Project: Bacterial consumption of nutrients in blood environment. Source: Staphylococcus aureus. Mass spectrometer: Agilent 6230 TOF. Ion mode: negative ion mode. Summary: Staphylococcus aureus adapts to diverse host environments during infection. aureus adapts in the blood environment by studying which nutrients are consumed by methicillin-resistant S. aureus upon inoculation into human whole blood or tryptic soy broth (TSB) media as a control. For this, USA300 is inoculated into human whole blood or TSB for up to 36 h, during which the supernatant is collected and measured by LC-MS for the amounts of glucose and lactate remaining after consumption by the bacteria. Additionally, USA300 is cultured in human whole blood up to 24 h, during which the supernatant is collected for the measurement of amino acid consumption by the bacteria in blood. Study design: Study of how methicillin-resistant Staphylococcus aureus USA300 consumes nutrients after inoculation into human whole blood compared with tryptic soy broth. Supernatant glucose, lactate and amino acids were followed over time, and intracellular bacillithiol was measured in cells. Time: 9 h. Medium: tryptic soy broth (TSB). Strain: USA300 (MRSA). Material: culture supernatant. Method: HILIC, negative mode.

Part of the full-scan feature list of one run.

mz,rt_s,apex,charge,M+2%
656.320,270,9.0e3,-,-
621.251,270,7.5e3,-,-
335.093,270,7.3e3,-,-
385.149,270,6.3e3,-,-
182.031,270,5.5e3,-,-
459.091,271,2.5e4,-,-
500.190,271,1.3e4,-,-
256.072,271,1.2e4,-,-
299.095,271,8.3e3,-,-
450.141,271,7.3e3,-,-
686.340,271,6.9e3,-,-
649.255,271,6.0e3,-,-
477.248,272,1.7e4,-,-
537.108,272,1.6e4,-,-
483.216,272,1.0e4,-,-
910.252,273,3.1e4,1,-
932.233,273,2.3e4,1,-
381.193,273,2.1e4,-,-
348.166,273,2.0e4,-,-
395.164,273,1.8e4,-,-
422.129,273,1.6e4,-,-
443.631,273,1.5e4,-,-
427.192,273,1.3e4,-,-
527.078,273,1.2e4,-,-
696.350,273,1.1e4,-,-
320.144,273,1.0e4,-,-
461.088,273,8.9e3,-,-
487.230,273,8.8e3,-,-
571.265,273,7.2e3,-,-
278.131,273,7.0e3,-,-
691.237,274,2.9e4,-,-
601.248,274,1.9e4,-,-
781.398,274,1.5e4,1,-
713.216,274,1.3e4,-,-
272.072,274,1.1e4,-,-
954.215,274,1.1e4,-,-
423.200,274,1.1e4,-,-
307.087,274,1.0e4,-,-
557.268,274,9.6e3,-,-
314.201,274,8.4e3,-,-
1021.614,274,7.0e3,-,-
775.218,274,6.7e3,-,-
735.204,274,5.9e3,-,-
642.300,275,1.2e4,-,-
753.238,275,1.1e4,-,-
439.185,275,1.0e4,-,-
491.228,275,9.2e3,-,-
592.288,275,6.4e3,-,-
549.255,275,5.4e3,-,-
357.131,276,2.5e4,-,-
381.181,276,2.1e4,-,-
398.165,276,1.9e4,-,-
301.131,276,1.5e4,-,-
531.232,276,1.3e4,-,-
355.127,276,1.2e4,-,-
388.161,276,1.2e4,-,-
413.235,276,1.1e4,-,-
692.249,276,9.5e3,-,-
602.269,276,7.8e3,-,-
621.242,276,7.3e3,-,-
732.383,276,7.0e3,-,-
482.235,276,6.2e3,-,-
564.299,276,6.2e3,-,-
504.189,276,5.4e3,-,-
758.249,277,1.7e4,1,-
130.086,277,9.3e3,-,-
378.918,277,8.5e3,-,-
316.042,277,6.5e3,-,-
543.247,277,6.5e3,-,-
255.053,277,6.3e3,-,-
569.247,277,5.8e3,-,-
380.093,278,2.8e4,-,-
304.078,278,2.0e4,-,-
662.258,278,1.1e4,-,-
459.237,278,1.0e4,-,-
494.232,278,8.7e3,-,-
572.288,278,6.3e3,-,-
492.232,278,5.9e3,-,-
146.922,278,5.4e3,-,-
329.135,279,2.8e4,-,-
381.186,279,2.2e4,-,-
266.114,279,2.1e4,-,-
386.151,279,1.9e4,-,-
303.088,279,1.6e4,-,-
441.192,279,1.4e4,-,-
464.229,279,1.2e4,-,-
405.202,279,1.1e4,-,-
434.155,279,1.1e4,-,-
439.192,279,1.1e4,-,-
495.224,279,1.0e4,-,-
303.149,279,9.9e3,-,-
150.042,279,9.0e3,-,-
798.406,279,7.5e3,-,-
354.129,280,4.5e4,-,-
404.203,280,1.7e4,-,-
413.170,280,1.3e4,-,-
578.302,280,8.2e3,-,-
176.091,280,7.7e3,-,-
514.270,280,7.0e3,-,-
845.270,280,6.1e3,-,-
